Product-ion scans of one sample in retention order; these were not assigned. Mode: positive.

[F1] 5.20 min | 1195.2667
226.120	100
268.130	61
381.213	57
436.255	54
286.141	51
183.149	49
399.224	45
211.144	44
371.229	35
323.174	31
511.289	28
624.367	28
598.304	28
1143.644	26
1059.615	25
339.203	24
354.174	23
1060.601	22
327.165	22
198.123	22
862.475	21
1144.648	20
448.231	19
226.154	19
507.223	18
257.126	18
185.092	17
470.243	17

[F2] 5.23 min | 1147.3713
226.119	100
203.120	69
211.144	61
323.172	49
183.149	47
436.251	47
598.299	38
1143.649	37
231.116	35
354.178	32
511.289	32
1059.612	30
169.134	30
155.117	29
470.245	28
438.310	26
226.152	26
197.128	25
1144.659	24
399.237	22
426.236	21
1066.629	21
507.223	19
572.325	19
862.479	19
599.303	19
453.246	19
328.165	19

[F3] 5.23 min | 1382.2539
1363.726	100
1364.725	85
410.240	76
226.119	61
367.236	60
1285.693	58
578.298	57
169.098	57
566.333	54
1365.728	50
736.361	50
211.142	50
584.302	47
1284.687	47
473.238	44
268.163	43
1167.600	42
453.241	39
1168.610	37
244.165	36
683.372	36
523.320	33
437.220	32
961.477	31
340.164	31
460.216	30
682.358	29
567.330	28

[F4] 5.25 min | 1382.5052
1363.726	100
410.241	68
1364.726	60
268.168	56
226.118	50
465.212	49
682.365	46
578.300	43
367.230	41
1284.696	40
169.096	40
584.311	37
340.161	33
736.365	33
453.245	33
1167.608	31
1365.725	30
566.327	30
1285.683	30
244.169	28
682.864	28
473.237	27
480.318	26
961.473	25
282.181	24
683.365	24
1168.602	24
460.219	23

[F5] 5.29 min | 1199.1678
226.119	100
268.128	66
436.255	48
399.226	45
183.149	40
371.231	33
381.214	33
624.373	31
1143.653	28
598.296	27
453.249	27
862.475	27
687.379	27
211.143	26
286.140	22
1144.646	22
341.187	21
511.291	20
327.163	20
101.071	19
169.132	19
507.223	19
382.217	19
198.124	17
354.174	17
257.122	17
1060.903	16
946.518	15

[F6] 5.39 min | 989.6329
226.118	100
183.148	40
211.146	36
354.178	36
115.087	29
226.154	24
323.174	24
436.256	23
453.242	21
640.881	21
437.257	20
228.135	19
227.120	19
511.282	19
257.124	19
327.165	18
624.372	17
325.189	17
507.224	16
626.380	16
598.299	16
110.072	15
197.128	15
243.148	15
280.167	15
905.479	15
340.177	15
355.182	14

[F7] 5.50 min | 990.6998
226.119	100
183.148	52
211.143	48
436.257	43
198.120	31
184.156	27
598.300	26
624.362	24
323.168	23
197.126	23
444.242	22
711.411	21
379.175	20
115.086	19
589.302	18
507.218	18
513.289	17
325.188	17
182.124	17
453.242	17
697.358	17
456.277	17
484.787	16
626.391	16
324.236	16
889.516	16
912.505	16
354.175	15

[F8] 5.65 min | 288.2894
288.292	100
270.279	24
106.085	9
201.065	8
244.261	7
271.282	6
213.105	5
237.102	5
122.073	4
145.059	4
176.897	4
225.928	4
147.083	4
252.265	4
247.083	4
158.888	4
88.080	4
169.057	3
270.851	3
105.033	3
143.017	3
247.126	3
149.009	3
179.025	3
225.054	3
245.109	3
252.951	3
159.052	3

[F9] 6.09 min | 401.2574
265.132	100
247.122	56
229.111	24
211.100	15
283.142	11
266.135	8
249.154	7
248.125	3
265.077	2
284.144	2
230.117	2
385.280	1
267.138	1
288.142	1

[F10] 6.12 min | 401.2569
265.133	100
247.122	59
229.110	21
211.100	11
266.138	11
283.143	11
249.153	7
248.122	4
267.135	3
284.146	2
249.096	1
265.233	1
230.110	1
213.134	1
277.927	1
248.927	1
249.122	1
287.049	1
175.018	1
103.076	1

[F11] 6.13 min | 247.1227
247.120	100
211.101	35
229.115	27
230.113	16
212.104	14
154.079	10
172.094	10
121.091	9
100.940	9
213.132	9
130.991	8
100.989	8
196.940	8
195.119	8
207.083	8
216.020	8
133.067	8
193.034	8
188.121	8
205.045	8
136.931	8
162.090	7
185.044	7
156.982	6

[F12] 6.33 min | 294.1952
275.154	100
149.013	79
223.048	76
167.023	60
131.001	56
257.144	46
239.128	46
276.157	27
112.029	20
185.035	19
112.991	17
153.006	13
277.167	8
109.102	7
95.084	7
118.997	7
224.057	7
219.172	7
131.083	7
279.141	6
99.082	6
257.207	6
151.128	5
271.137	5
121.070	5
137.016	5
93.070	5
132.003	5

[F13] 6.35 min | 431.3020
223.049	100
275.152	38
167.021	37
112.029	32
149.013	28
203.110	27
331.180	24
349.187	22
293.168	17
131.001	15
121.034	13
257.143	13
350.199	8
332.177	8
109.102	8
294.195	7
276.153	7
241.055	5
313.167	4
224.053	4
225.051	3
279.146	3
239.129	3
183.178	3
190.975	3
94.021	3
294.706	3
185.042	3

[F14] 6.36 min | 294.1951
275.152	100
149.013	58
131.002	51
167.021	39
223.048	31
257.143	26
239.133	24
276.156	16
185.030	14
112.025	10
219.176	10
132.003	9
119.086	9
277.158	9
233.109	7
93.024	7
257.213	7
275.203	6
121.100	6
163.114	6
282.081	6
81.009	5
100.997	5
121.035	5
169.027	5
95.089	5
273.169	5
172.955	5

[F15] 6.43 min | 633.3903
275.154	100
359.172	43
293.165	43
331.181	33
313.171	31
377.187	29
239.132	21
257.140	15
276.156	14
349.189	13
311.179	10
360.180	9
332.187	9
378.194	8
258.139	8
495.324	6
361.173	5
223.085	5
184.954	4
352.192	4
471.270	4
294.174	4
374.190	4
495.232	4
494.377	3
531.365	3
182.031	3
395.202	3

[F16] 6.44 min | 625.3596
622.027	100
275.153	97
331.179	39
293.165	36
623.034	35
257.143	23
313.168	22
276.156	19
239.133	16
349.191	16
513.351	11
540.006	10
477.988	6
294.164	6
531.361	5
313.667	4
455.985	4
541.000	4
311.178	4
349.145	4
393.969	4
314.175	4
332.184	4
367.149	4
558.011	3
277.156	3
369.150	3
301.168	3

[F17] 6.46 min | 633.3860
275.154	100
331.181	42
293.160	38
377.185	32
359.176	31
257.144	26
349.186	25
239.129	18
313.170	12
360.182	12
240.141	10
276.155	10
413.073	9
264.281	9
475.216	8
104.109	8
347.191	8
447.102	8
483.023	7
531.370	7
296.038	7
468.107	7
261.007	7
326.074	6
347.228	6
537.287	6
167.026	6
311.184	6

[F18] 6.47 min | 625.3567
622.029	100
275.154	26
623.031	26
293.159	12
331.177	11
540.005	11
558.016	7
513.342	6
313.165	5
276.157	4
349.190	3
477.993	3
371.965	3
475.988	3
257.144	3
331.954	3
167.020	2
385.163	2
239.132	2
393.972	2
332.187	2
478.996	2
297.201	2
367.165	2
354.942	2
455.986	2
279.140	2
266.991	2

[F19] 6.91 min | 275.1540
275.152	100
257.143	29
239.132	27
240.138	4
258.152	4
241.128	3
193.077	2
241.163	2
237.116	2
167.054	2
145.067	1
175.063	1
188.094	1
205.074	1
214.085	1
215.096	1
188.067	1
273.166	1
95.049	1
253.832	1
218.110	1
128.983	1
189.082	1
207.059	1
114.946	1
234.960	1
193.040	1
219.198	1

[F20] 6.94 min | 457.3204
275.153	100
293.163	42
257.143	21
239.132	14
276.158	13
277.185	5
294.168	5
311.175	4
258.145	3
277.156	2
457.317	1
240.140	1

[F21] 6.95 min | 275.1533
275.154	100
239.133	31
257.141	18
258.144	6
240.136	2
135.114	2
259.182	2
179.069	1
109.102	1
259.124	1
243.123	1
110.976	1
132.963	1
167.032	1
188.066	1
191.097	1
241.169	1
175.070	1
165.044	1
238.911	1
141.023	1
166.046	1
146.994	1
187.064	1
246.110	1
158.995	1
207.121	1
256.149	1

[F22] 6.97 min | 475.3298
275.153	100
293.164	45
257.143	24
239.133	16
276.156	12
311.172	8
294.165	7
258.148	4
457.319	2
240.136	2
275.264	2
257.180	2
277.159	2
316.182	1
257.231	1
275.340	1
295.164	1

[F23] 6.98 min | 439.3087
275.153	100
293.164	36
239.131	17
257.141	16
276.156	13
258.148	5
201.188	4
311.173	4
294.168	3
298.172	2
240.137	1
419.162	1
119.089	1
189.014	1
137.032	1
276.236	1
283.055	1

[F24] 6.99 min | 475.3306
275.153	100
293.164	44
257.142	19
276.153	10
239.134	10
311.175	10
457.314	3
275.239	2
439.307	2
294.166	2
258.150	2
240.135	2
259.151	2
291.135	2
473.329	1
296.172	1
475.329	1
295.164	1
312.176	1
309.141	1
194.023	1
441.756	1
298.171	1
174.994	1
254.107	1
458.310	1
93.081	1
283.206	1

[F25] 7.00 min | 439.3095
275.153	100
293.165	47
257.144	15
239.132	13
276.155	12
311.169	8
201.183	6
294.172	5
277.161	3
258.144	2
149.019	2
295.164	2
219.194	2
178.018	2
95.085	2
240.149	2
179.985	2
259.153	2
219.175	2
241.137	2
176.117	2
283.031	2
279.148	1
312.178	1
183.177	1
209.041	1
275.273	1
337.182	1

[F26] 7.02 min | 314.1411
275.154	100
257.143	42
239.131	35
293.164	30
291.124	9
258.139	8
273.120	8
269.090	8
276.154	7
167.035	7
270.089	7
309.139	6
149.060	6
217.085	6
297.162	5
119.086	5
271.094	5
243.071	5
116.982	4
278.157	4
81.068	4
305.321	4
221.194	4
180.142	4
95.084	4
128.989	4
261.216	4
241.150	4

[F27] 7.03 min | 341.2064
275.155	100
293.161	34
341.208	25
176.985	14
116.972	13
189.009	13
190.997	11
173.010	10
257.143	9
147.987	9
310.142	9
98.034	8
148.959	8
165.013	7
161.052	7
184.950	7
134.994	7
181.049	7
140.995	7
275.234	7
325.133	7
191.984	6
130.978	6
185.011	6
321.200	6
130.999	6
298.163	6
178.982	6

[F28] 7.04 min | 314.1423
275.153	100
293.162	21
257.141	20
239.135	10
276.151	10
271.101	8
277.198	7
294.165	7
253.093	6
148.961	6
178.983	5
257.170	5
144.992	5
207.031	4
179.050	4
292.136	4
146.994	4
185.022	4
129.010	4
257.207	3
84.963	3
250.170	3
275.883	3
105.032	3
90.951	3
149.063	3
293.128	3
269.121	3

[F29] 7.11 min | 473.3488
223.049	100
217.127	83
112.028	53
303.186	53
359.208	36
322.227	30
377.222	23
167.023	23
285.175	22
131.002	20
267.163	17
149.013	14
304.189	11
321.198	10
360.212	10
224.053	10
322.728	9
121.033	7
378.222	6
211.208	6
185.035	5
95.088	5
225.046	4
268.163	4
137.009	4
98.981	3
241.056	3
193.035	3

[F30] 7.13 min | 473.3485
223.050	100
217.128	63
112.029	59
303.185	54
377.223	39
359.212	32
285.171	23
322.228	23
149.013	22
131.003	20
167.024	18
121.033	15
304.191	14
321.195	14
322.730	13
360.210	8
103.026	8
224.053	7
267.164	7
378.221	6
211.205	6
268.167	5
241.059	5
225.054	4
323.226	4
218.124	4
219.122	3
205.036	3

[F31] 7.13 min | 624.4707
325.235	100
217.127	50
322.226	47
622.028	30
223.049	18
322.727	17
112.027	12
359.211	9
377.221	8
326.238	6
303.185	5
323.227	5
540.007	3
218.128	3
211.204	2
121.033	2
167.022	2
319.223	2
224.053	2
378.227	2
131.004	2
360.210	2
558.021	1
321.197	1
320.225	1
477.987	1
149.011	1
323.727	1

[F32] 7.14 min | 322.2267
303.185	100
223.049	45
167.024	44
149.011	33
285.173	32
267.164	30
131.001	28
112.030	18
304.189	14
98.978	7
211.208	7
281.119	6
283.166	6
132.005	6
286.181	6
285.242	6
95.085	6
81.067	5
223.092	5
193.198	5
153.010	5
109.104	4
144.993	4
84.960	4
185.067	4
217.136	4
275.158	4
133.988	4

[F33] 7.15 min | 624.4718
325.236	100
622.028	74
322.226	40
217.127	34
223.049	15
322.727	12
359.211	11
112.028	9
540.009	9
326.237	9
303.185	6
377.219	6
477.989	5
475.991	4
558.023	4
319.226	4
323.237	4
211.206	3
360.215	3
378.225	2
121.033	2
285.175	2
149.012	2
413.971	2
304.191	1
167.023	1
285.241	1
393.971	1

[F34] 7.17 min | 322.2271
303.184	100
167.022	55
223.050	52
131.001	45
285.174	24
149.015	23
112.028	22
185.037	20
267.160	15
241.059	12
303.230	12
304.191	12
283.164	11
285.241	10
299.137	10
109.103	10
171.015	10
279.105	9
161.003	7
96.090	7
301.171	6
271.160	6
198.048	6
145.023	6
95.085	5
229.218	5
227.046	5
137.013	5

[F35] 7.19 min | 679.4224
303.184	100
359.211	49
321.195	30
285.174	26
375.252	23
341.203	19
569.408	18
304.189	12
267.162	11
377.221	9
395.189	8
587.421	8
551.399	7
360.214	6
570.411	6
377.176	5
268.166	4
433.247	4
415.192	4
322.201	3
397.184	3
413.199	3
643.437	3
247.204	3
149.012	3
325.236	3
376.247	3
644.448	3

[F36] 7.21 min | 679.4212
303.185	100
375.249	50
359.209	45
285.174	38
321.193	25
569.409	24
341.202	21
267.163	16
377.220	13
376.253	11
304.187	10
587.417	10
325.236	8
377.177	8
395.186	8
360.214	7
570.412	6
551.399	5
184.076	3
413.198	3
342.197	3
379.173	3
643.438	3
322.200	3
644.463	3
167.022	2
268.163	2
329.196	2

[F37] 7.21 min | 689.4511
303.184	100
387.205	68
359.210	40
285.173	25
321.193	19
405.215	16
304.191	11
267.167	9
388.214	8
341.198	8
569.413	7
360.215	5
406.220	4
551.393	4
167.024	4
377.218	4
286.176	4
395.236	3
587.425	3
342.198	3
385.277	3
329.198	3
378.220	3
322.194	3
307.176	3
185.030	3
407.222	3
184.074	2

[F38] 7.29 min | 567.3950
303.184	100
567.389	29
285.172	28
311.188	22
301.171	21
283.157	19
329.199	18
321.194	15
267.166	13
304.192	9
367.222	8
359.215	8
312.187	8
284.168	6
367.718	6
286.180	6
341.203	6
265.209	5
265.157	5
353.160	5
321.079	4
395.267	4
317.184	4
280.064	4
167.019	4
293.177	4
459.829	4
281.207	4

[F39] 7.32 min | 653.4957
325.235	100
351.251	68
326.239	19
352.253	16
335.233	6
348.241	4
336.238	3
217.127	3
329.196	3
322.232	2
223.052	2
224.049	2
112.028	2
353.258	2
330.200	2
348.745	2
321.232	2
335.738	2
327.240	1
359.212	1
349.239	1
167.022	1
226.144	1
293.176	1
163.144	1
369.250	1

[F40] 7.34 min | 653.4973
325.235	100
351.252	76
352.253	17
326.238	16
335.237	5
217.131	3
329.202	2
335.735	2
353.255	2
323.250	2
325.290	2
230.128	2
223.045	2
285.242	2
315.170	2
622.035	1
321.245	1
321.183	1
327.240	1
113.025	1
311.191	1
112.030	1
337.122	1
322.229	1
167.021	1
343.251	1
283.170	1
348.746	1

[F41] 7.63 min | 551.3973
337.207	100
374.255	58
197.121	41
374.757	36
243.141	32
131.004	31
319.201	30
167.021	26
149.012	22
206.126	22
337.279	19
355.219	19
112.029	12
95.085	12
338.212	11
320.194	11
375.261	11
393.227	11
263.238	9
264.242	9
175.146	8
375.763	8
135.119	8
199.114	8
163.151	7
185.036	6
206.038	6
145.023	6

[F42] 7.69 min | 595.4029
335.190	100
317.180	76
336.193	24
318.182	16
337.196	3
301.200	3
353.203	2
319.200	2
302.200	1
358.204	1

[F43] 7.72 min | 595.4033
335.190	100
317.179	79
336.193	23
318.185	18
301.203	4
353.198	4
313.273	2
319.179	2
283.134	1
317.241	1
339.295	1
321.173	1
337.196	1
243.097	1
161.137	1
593.313	1
159.008	1
189.028	1
335.911	1
339.172	1

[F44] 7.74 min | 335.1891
317.178	100
335.190	86
131.001	37
318.179	24
189.008	22
140.986	20
203.017	20
333.158	20
146.995	20
169.019	18
153.994	18
174.991	17
191.003	16
200.997	16
157.015	16
143.000	15
245.109	14
225.044	14
331.132	12
152.984	12
178.981	12
215.023	12
186.982	11
109.105	11
185.008	10
223.031	9
128.988	9
153.021	9

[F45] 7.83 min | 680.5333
353.266	100
350.258	31
231.143	21
350.759	11
354.270	8
223.050	5
112.028	5
387.242	4
351.260	3
405.250	2
331.215	2
232.145	1

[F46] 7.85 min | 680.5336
353.266	100
350.257	24
231.143	19
350.760	10
354.270	7
112.029	5
223.050	5
351.260	3
387.241	2
405.251	2
331.213	1
232.145	1

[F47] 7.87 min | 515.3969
223.049	100
231.145	70
112.028	67
350.255	61
387.243	60
331.217	54
313.204	38
405.252	34
167.024	27
121.034	25
351.264	23
350.761	22
224.058	21
149.014	21
95.086	15
349.230	12
109.104	11
332.220	11
295.195	10
388.250	10
169.028	8
241.066	8
221.228	8
406.255	7
131.002	7
239.239	6
461.282	6
100.997	6

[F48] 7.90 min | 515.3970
223.050	100
112.028	84
331.216	68
231.144	65
350.259	55
387.244	41
313.205	32
350.763	31
295.199	22
405.255	19
332.216	13
227.048	12
121.034	12
239.241	11
149.010	11
224.059	11
109.105	9
314.203	9
349.227	8
231.177	8
369.260	7
388.242	7
313.391	6
185.109	6
151.022	6
264.259	6
225.040	6
176.048	5

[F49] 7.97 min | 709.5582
379.283	100
353.268	78
380.286	21
354.269	14
381.288	4
363.264	3
355.273	2
244.148	2
363.773	1
376.272	1
377.267	1
369.182	1

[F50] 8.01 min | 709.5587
353.267	100
379.282	92
354.271	18
380.286	18
381.291	3
363.268	3
355.274	2
223.051	2
231.145	1
364.265	1
244.152	1
377.267	1
363.762	1

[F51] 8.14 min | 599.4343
337.205	100
319.196	21
355.216	19
338.208	13
339.213	3
356.215	3
320.196	2
321.227	2
360.218	1
357.220	1
321.201	1
125.097	1
338.254	1
413.796	1

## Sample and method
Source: Homo sapiens
Acquired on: maXis
Sample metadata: extract: methanol-water (4:1); material: breast milk; clinical group: healthy; method: positive ESI, C18 RP-UPLC, maXis Impact, 10 uL injection
Keywords: breast milk, GNPS, SEED CMI
MassIVE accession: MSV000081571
